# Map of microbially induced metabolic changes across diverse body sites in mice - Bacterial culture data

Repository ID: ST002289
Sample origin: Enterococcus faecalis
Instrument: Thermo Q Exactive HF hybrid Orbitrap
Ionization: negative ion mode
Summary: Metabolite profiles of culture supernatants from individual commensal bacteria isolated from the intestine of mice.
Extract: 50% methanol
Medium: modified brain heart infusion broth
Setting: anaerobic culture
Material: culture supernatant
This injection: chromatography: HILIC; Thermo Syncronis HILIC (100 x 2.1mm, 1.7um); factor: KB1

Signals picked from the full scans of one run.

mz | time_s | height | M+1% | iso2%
454.983 | 50 | 4.4e4 | 19 | -
101.941 | 50 | 3.6e4 | - | -
187.097 | 50 | 3.5e4 | - | -
97.931 | 50 | 3.0e4 | - | -
83.930 | 50 | 1.6e4 | - | -
136.051 | 50 | 1.4e4 | - | -
125.035 | 50 | 1.3e4 | - | -
160.918 | 50 | 1.2e4 | - | -
178.050 | 50 | 1.1e4 | - | -
159.065 | 50 | 1.1e4 | - | -
138.055 | 51 | 6.3e4 | - | -
117.055 | 51 | 5.2e4 | - | -
214.107 | 51 | 3.3e4 | - | -
145.930 | 51 | 2.2e4 | - | -
208.097 | 51 | 2.2e4 | - | -
124.040 | 51 | 2.1e4 | - | -
139.944 | 51 | 1.6e4 | - | -
235.925 | 51 | 1.4e4 | - | -
145.050 | 52 | 1.1e5 | 5 | -
83.025 | 52 | 8.3e4 | - | -
125.024 | 52 | 7.0e4 | - | -
269.044 | 52 | 3.5e4 | 16 | -
143.034 | 52 | 2.5e4 | - | -
173.081 | 52 | 1.7e4 | - | -
172.040 | 52 | 1.5e4 | - | -
259.190 | 52 | 1.2e4 | - | -
236.816 | 53 | 5.1e4 | - | -
329.232 | 53 | 4.5e4 | 18 | -
245.847 | 53 | 2.4e4 | - | -
232.824 | 53 | 1.5e4 | - | -
269.787 | 53 | 1.2e4 | - | -
140.035 | 54 | 6.3e4 | 5 | -
122.024 | 54 | 4.3e4 | - | -
162.055 | 54 | 4.0e4 | - | -
110.024 | 54 | 3.3e4 | - | -
214.086 | 54 | 2.4e4 | - | -
110.035 | 54 | 2.3e4 | - | -
153.055 | 54 | 1.6e4 | - | -
184.061 | 54 | 1.3e4 | - | -
380.712 | 54 | 1.2e4 | - | -
241.028 | 54 | 1.1e4 | - | -
153.030 | 54 | 1.6e4 | - | -
289.972 | 54 | 1.2e4 | - | -
260.969 | 55 | 1.1e5 | 8 | -
100.926 | 55 | 5.6e4 | - | -
109.029 | 55 | 5.2e4 | - | -
187.097 | 55 | 2.7e4 | - | -
245.006 | 55 | 1.9e4 | - | -
323.882 | 55 | 1.5e4 | - | -
305.967 | 55 | 1.5e4 | - | -
323.097 | 55 | 1.4e4 | - | -
101.924 | 55 | 1.3e4 | - | -
299.160 | 55 | 1.2e4 | - | -
244.849 | 55 | 1.2e4 | - | -
261.977 | 55 | 1.1e4 | - | -
321.885 | 55 | 1.1e4 | - | -
328.956 | 55 | 1.1e4 | - | -
183.933 | 56 | 1.0e5 | - | -
100.926 | 56 | 5.7e4 | - | -
171.027 | 56 | 3.9e4 | - | -
268.079 | 56 | 3.7e4 | - | -
300.016 | 56 | 3.6e4 | - | -
84.009 | 56 | 3.3e4 | - | -
157.967 | 56 | 3.0e4 | - | -
345.014 | 56 | 1.7e4 | - | -
360.933 | 56 | 1.6e4 | - | -
157.930 | 56 | 1.5e4 | - | -
362.930 | 56 | 1.4e4 | - | -
246.846 | 56 | 1.2e4 | - | -
126.019 | 56 | 1.1e4 | - | -
83.025 | 57 | 7.2e4 | - | -
128.035 | 57 | 6.2e4 | 6 | -
202.964 | 57 | 4.5e4 | - | -
197.045 | 57 | 3.6e4 | - | -
185.962 | 57 | 1.6e4 | - | -
83.930 | 57 | 1.3e4 | - | -
190.927 | 57 | 1.0e5 | 3 | -
146.938 | 57 | 7.9e4 | - | -
131.034 | 57 | 6.7e4 | - | -
200.128 | 57 | 6.2e4 | 10 | -
100.926 | 57 | 4.3e4 | - | -
128.959 | 57 | 3.8e4 | - | -
309.144 | 57 | 2.0e4 | - | -
172.079 | 57 | 1.7e4 | - | -
193.815 | 57 | 1.7e4 | - | -
102.948 | 57 | 1.3e4 | - | -
233.048 | 58 | 5.5e4 | 9 | -
201.801 | 58 | 3.9e4 | - | -
297.732 | 58 | 3.3e4 | 13 | 46
295.734 | 58 | 2.6e4 | 14 | -
115.897 | 58 | 2.5e4 | - | -
330.103 | 58 | 2.3e4 | - | -
118.924 | 58 | 1.9e4 | - | -
182.988 | 58 | 1.8e4 | - | -
255.790 | 58 | 1.7e4 | - | -
136.891 | 59 | 1.1e5 | - | -
235.819 | 59 | 4.0e4 | - | -
119.034 | 59 | 2.8e4 | - | -
243.898 | 59 | 2.6e4 | - | -
253.793 | 59 | 2.4e4 | - | -
